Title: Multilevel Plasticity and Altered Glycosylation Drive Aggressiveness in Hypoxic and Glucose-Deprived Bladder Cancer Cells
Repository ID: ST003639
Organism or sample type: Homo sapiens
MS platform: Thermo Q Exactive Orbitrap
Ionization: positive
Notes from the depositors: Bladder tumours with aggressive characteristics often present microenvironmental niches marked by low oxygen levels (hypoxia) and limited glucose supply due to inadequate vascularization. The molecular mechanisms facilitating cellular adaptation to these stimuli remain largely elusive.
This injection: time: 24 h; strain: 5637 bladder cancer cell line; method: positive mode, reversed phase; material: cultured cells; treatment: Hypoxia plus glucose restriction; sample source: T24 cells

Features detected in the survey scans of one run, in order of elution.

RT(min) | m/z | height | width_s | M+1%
7.15 | 136.0644 | 1.8e5 | 37 | -
7.15 | 98.5158 | 9.9e4 | 101 | -
7.17 | 116.0531 | 9.0e4 | 17 | -
7.17 | 144.1749 | 5.5e4 | 8 | -
7.17 | 232.9282 | 5.5e4 | 17 | -
7.19 | 315.1221 | 2.1e5 | 9 | -
7.19 | 321.1307 | 1.8e5 | 6 | -
7.19 | 332.1491 | 1.3e5 | 6 | -
7.19 | 353.0785 | 9.9e4 | 6 | -
7.19 | 372.7461 | 7.0e4 | 71 | -
7.19 | 273.9551 | 5.0e4 | 14 | -
7.21 | 113.9704 | 7.0e4 | 71 | -
7.21 | 221.1901 | 6.3e4 | 13 | -
7.21 | 114.1242 | 5.0e4 | 27 | -
7.21 | 84.1021 | 4.8e4 | 22 | -
7.23 | 408.2574 | 7.5e4 | 55 | -
7.23 | 204.0003 | 6.9e4 | 35 | -
7.23 | 138.0913 | 5.6e4 | 37 | -
7.23 | 90.0749 | 4.7e4 | 22 | -
7.26 | 135.9796 | 1.9e5 | 78 | -
7.28 | 385.7539 | 2.0e5 | 109 | -
7.28 | 127.0755 | 1.1e5 | 32 | -
7.28 | 143.0108 | 6.7e4 | 134 | -
7.28 | 103.9560 | 5.4e4 | 34 | -
7.30 | 331.2478 | 1.3e5 | 5 | -
7.30 | 275.1407 | 1.3e5 | 12 | -
7.30 | 371.2402 | 9.5e4 | 6 | -
7.30 | 180.0444 | 8.2e4 | 176 | -
7.30 | 166.0645 | 7.7e4 | 149 | -
7.30 | 190.1225 | 5.1e4 | 22 | -
7.30 | 177.0912 | 4.6e4 | 12 | -
7.32 | 161.1325 | 2.7e5 | 21 | -
7.32 | 254.2114 | 1.3e5 | 10 | -
7.32 | 145.1012 | 6.8e4 | 12 | -
7.32 | 317.1355 | 5.6e4 | 17 | -
7.34 | 342.3365 | 2.7e5 | 9 | -
7.34 | 502.2926 | 1.2e5 | 5 | -
7.34 | 178.1591 | 1.2e5 | 13 | -
7.34 | 159.1168 | 6.9e4 | 116 | -
7.34 | 205.1588 | 5.4e4 | 30 | -
